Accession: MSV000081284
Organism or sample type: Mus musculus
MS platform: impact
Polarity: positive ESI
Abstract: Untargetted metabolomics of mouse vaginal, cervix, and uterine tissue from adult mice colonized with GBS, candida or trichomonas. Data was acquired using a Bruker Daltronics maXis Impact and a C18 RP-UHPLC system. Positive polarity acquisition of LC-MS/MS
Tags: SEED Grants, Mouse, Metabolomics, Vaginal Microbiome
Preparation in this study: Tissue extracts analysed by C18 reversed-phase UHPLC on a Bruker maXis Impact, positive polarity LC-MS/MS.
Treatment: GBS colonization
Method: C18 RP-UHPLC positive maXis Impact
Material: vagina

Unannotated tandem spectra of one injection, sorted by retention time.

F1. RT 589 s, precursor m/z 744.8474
strong [over 25%]: [744.8472]
weak [up to 25%]: [117.0932, 129.9864, 158.9638, 200.9547, 216.9225, 226.9517, 265.9643, 294.9405, 336.9235, 401.9327, 409.2675, 438.2872, 495.3179, 725.4933, 725.8362, 726.1661, 726.4959]

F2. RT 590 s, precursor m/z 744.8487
strong [over 25%]: [744.8464]
weak [up to 25%]: [129.9888, 158.9650, 186.1209, 200.9508, 216.9244, 226.9508, 265.9635, 351.2277, 380.2437, 400.2699, 401.9360, 467.3132, 496.8300, 678.5970, 725.4946, 725.8318, 726.1679, 726.5060, 726.8294]

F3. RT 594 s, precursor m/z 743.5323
strong [over 25%]: [158.9630, 200.9523, 216.9249, 226.9517, 265.9619, 725.4996, 725.8281]
weak [up to 25%]: [117.0884, 129.9896, 175.1364, 252.8799, 304.9671, 336.9295, 401.9335, 438.2884, 447.2952, 467.8140, 496.3241, 496.8342, 525.3448, 554.8713, 583.3980]

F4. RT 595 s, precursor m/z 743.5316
strong [over 25%]: [200.9518, 226.9516, 265.9611]
weak [up to 25%]: [117.0905, 129.9897, 158.9648, 216.9188, 218.9204, 336.9270, 380.2493, 389.2503, 409.2686, 409.7820, 438.2870, 438.7974, 447.2985, 467.3079, 496.3304, 679.4581, 725.5065, 725.8345, 737.5031]

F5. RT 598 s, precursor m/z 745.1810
strong [over 25%]: [745.1804]
weak [up to 25%]: [129.9899, 158.9656, 200.9531, 216.9241, 226.9503, 265.9618, 336.9330, 380.7486, 388.8528, 389.2500, 409.2710, 438.2859, 438.7913, 447.2950, 467.3042, 525.3505, 525.8609, 554.3748, 725.4898, 725.8327, 737.5014]

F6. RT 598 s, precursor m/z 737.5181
strong [over 25%]: [226.9516]
weak [up to 25%]: [90.9762, 129.9884, 157.1059, 158.9653, 216.9212, 227.9531, 265.9599, 322.2060, 362.9280, 380.2497, 389.2531, 409.2733, 409.7699, 438.2867, 447.2953, 467.3143, 467.8136, 525.3531, 525.8613, 583.3918, 735.5028]

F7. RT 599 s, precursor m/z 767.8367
strong [over 25%]: [226.9521, 744.8460, 745.1790, 745.5139]
weak [up to 25%]: [90.9776, 158.9640, 216.9194, 227.9548, 265.9609, 294.9378, 359.8708, 362.9282, 430.9100, 627.5365, 744.1801, 744.5150, 745.3012, 745.8450, 746.1892]

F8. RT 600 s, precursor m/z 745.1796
strong [over 25%]: [745.1813]
weak [up to 25%]: [99.0796, 129.9878, 158.9669, 200.9509, 226.9516, 265.9629, 313.2000, 380.2431, 389.2546, 409.2657, 409.7620, 438.2849, 438.7889, 447.2913, 467.3122, 467.8038, 496.3318, 583.8965, 725.8329, 726.1647, 737.4976]

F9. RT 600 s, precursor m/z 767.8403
strong [over 25%]: [226.9512, 744.8459, 745.1830, 745.5151]
weak [up to 25%]: [90.9785, 158.9664, 200.9486, 216.9238, 227.9497, 252.8780, 265.9616, 294.9406, 320.8660, 362.9262, 430.9121, 744.4957, 745.1036, 745.8456, 746.1874, 746.5151]

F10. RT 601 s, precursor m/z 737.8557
strong [over 25%]: [158.9636, 226.9519]
weak [up to 25%]: [90.9760, 117.0903, 129.9876, 265.9657, 362.9286, 380.2461, 409.2705, 409.7733, 438.2883, 438.7904, 447.2971, 467.3115, 467.8136, 496.3301, 496.8298, 505.3230, 524.3481, 554.3734, 679.4620, 735.5080]

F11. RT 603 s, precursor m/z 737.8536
strong [over 25%]: [158.9640, 226.9518]
weak [up to 25%]: [129.9876, 265.9623, 294.9404, 351.2275, 362.9267, 389.2548, 409.2659, 409.7693, 438.2881, 438.7916, 447.2963, 467.3107, 496.3333, 525.3565, 554.3738, 583.3961, 612.4136, 621.4182, 679.4653, 735.1614]

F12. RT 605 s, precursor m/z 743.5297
strong [over 25%]: [90.9780, 226.9506, 265.9619, 409.2699, 438.2882, 447.2973, 467.3109]
weak [up to 25%]: [117.0930, 158.9639, 200.9538, 216.9195, 362.9234, 380.2419, 389.2534, 409.7723, 496.3269, 496.8379, 525.3573, 554.3627, 679.4559, 737.4988, 738.5015]

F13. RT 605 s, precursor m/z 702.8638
strong [over 25%]: [226.9518]
weak [up to 25%]: [90.9776, 129.9855, 158.9647, 216.9219, 227.9543, 228.9552, 265.9608, 294.9404, 362.9272, 430.9126]

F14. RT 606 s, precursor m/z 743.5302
strong [over 25%]: [129.9877, 158.9649, 186.1226, 200.9519, 216.9217, 226.9518, 265.9630, 313.1948, 380.2468, 389.2502, 409.2692, 438.2921, 447.2961, 467.3090, 496.3310, 525.3521, 554.3740, 679.4609, 737.5062]
weak [up to 25%]: [467.8133, 505.3346, 583.3951]

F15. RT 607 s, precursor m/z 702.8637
strong [over 25%]: [226.9516]
weak [up to 25%]: [90.9762, 129.9901, 158.9645, 216.9227, 227.9533, 265.9638, 294.9386, 362.9267, 430.9148]

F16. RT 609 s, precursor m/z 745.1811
strong [over 25%]: [745.1813]
weak [up to 25%]: [117.0900, 157.1046, 158.9640, 186.1245, 200.9518, 216.9224, 226.9519, 265.9611, 380.2458, 409.2652, 438.2906, 447.2937, 467.3067, 467.8120, 496.3304, 525.3508, 525.8588, 554.3835, 563.3781, 679.4640, 737.5010]

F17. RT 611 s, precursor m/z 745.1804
strong [over 25%]: [745.1816]
weak [up to 25%]: [90.9763, 158.9646, 175.1339, 200.9538, 226.9511, 265.9617, 380.2442, 389.2521, 409.2712, 438.2900, 438.7921, 447.2939, 467.3137, 467.8177, 496.3313, 525.3475, 554.3739, 554.8749, 583.3918, 679.4578, 737.5105]

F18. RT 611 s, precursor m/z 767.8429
strong [over 25%]: [226.9518, 744.8471, 745.1812, 745.5130, 745.8488]
weak [up to 25%]: [90.9756, 158.9647, 216.9189, 218.9194, 227.9559, 265.9624, 294.9390, 320.8645, 362.9264, 420.8988, 430.9137, 745.1104, 746.1769, 746.5227, 764.1912, 764.8586, 765.1816]

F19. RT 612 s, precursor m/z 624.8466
strong [over 25%]: [622.0287]
weak [up to 25%]: [226.9519, 475.9926, 477.9915, 540.0065, 558.0159, 623.0316]

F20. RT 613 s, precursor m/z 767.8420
strong [over 25%]: [226.9520, 744.8474, 745.1804, 745.5153, 745.8497]
weak [up to 25%]: [90.9756, 158.9622, 216.9279, 265.9614, 294.9380, 354.8965, 362.9260, 430.9133, 498.9050, 744.4637, 745.3672, 745.7553, 746.1873, 746.5214, 764.1838, 764.5339, 764.8659]

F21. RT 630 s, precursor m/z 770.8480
strong [over 25%]: [226.9517, 744.8453, 745.1806, 745.5153]
weak [up to 25%]: [90.9750, 129.9895, 158.9638, 216.9230, 227.9553, 265.9652, 294.9382, 362.9266, 430.9161, 745.0915, 745.3855, 745.8530, 746.1933, 746.5181, 769.1769]

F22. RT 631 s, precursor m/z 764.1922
strong [over 25%]: [216.9221, 226.9524, 744.8414, 745.1808, 745.5168, 764.1924]
weak [up to 25%]: [90.9756, 129.9899, 158.9640, 218.9184, 265.9634, 294.9361, 352.8998, 354.8960, 362.9306, 420.8847, 430.9060, 679.4480, 745.8486, 746.1960]

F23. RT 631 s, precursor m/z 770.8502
strong [over 25%]: [226.9516, 744.8428, 745.1816, 745.5133]
weak [up to 25%]: [90.9775, 129.9886, 158.9638, 216.9217, 227.9541, 236.9854, 265.9627, 294.9421, 362.9248, 430.9138, 744.4990, 745.8454, 746.1797]

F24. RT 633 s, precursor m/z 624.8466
strong [over 25%]: [622.0294]
weak [up to 25%]: [158.9642, 216.9229, 226.9506, 393.9715, 475.9906, 477.9886, 540.0070, 558.0179, 623.0320]

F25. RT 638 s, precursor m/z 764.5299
strong [over 25%]: [764.5279]
weak [up to 25%]: [90.9766, 129.9908, 158.9636, 216.9243, 218.9210, 226.9522, 255.9321, 265.9611, 286.9088, 352.9021, 354.8990, 362.9227, 420.8839, 438.2904, 438.7906, 525.3444, 554.3678, 744.8474, 745.1818, 745.5139, 745.8439]

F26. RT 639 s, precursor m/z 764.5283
strong [over 25%]: [764.5282]
weak [up to 25%]: [90.9774, 129.9874, 158.9639, 216.9231, 218.9169, 226.9519, 265.9632, 352.8994, 354.8951, 362.9285, 380.2532, 409.2682, 422.8837, 430.9184, 438.2851, 467.3105, 496.8296, 744.8437, 745.1807, 745.5076, 745.8529]

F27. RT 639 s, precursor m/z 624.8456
strong [over 25%]: [622.0284]
weak [up to 25%]: [158.9643, 216.9233, 226.9516, 393.9729, 455.9879, 475.9927, 477.9885, 540.0057, 558.0148, 623.0317]

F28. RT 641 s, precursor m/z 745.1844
strong [over 25%]: [226.9513, 265.9621, 745.1839]
weak [up to 25%]: [90.9772, 129.9882, 158.9637, 197.9754, 200.9501, 216.9216, 227.9542, 336.9297, 362.9289, 401.9356, 525.3702]

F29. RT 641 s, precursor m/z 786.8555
strong [over 25%]: [226.9523, 764.1909, 764.5280, 764.8620, 765.1945]
weak [up to 25%]: [90.9768, 129.9878, 158.9656, 200.9522, 216.9234, 243.9406, 265.9654, 294.9432, 323.9188, 362.9294, 430.9133, 447.9029, 469.9236, 763.8555, 765.5273, 765.8478, 765.8858]

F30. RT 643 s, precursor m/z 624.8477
strong [over 25%]: [622.0289]
weak [up to 25%]: [216.9237, 226.9519, 455.9874, 477.9900, 540.0053, 558.0168, 623.0315]
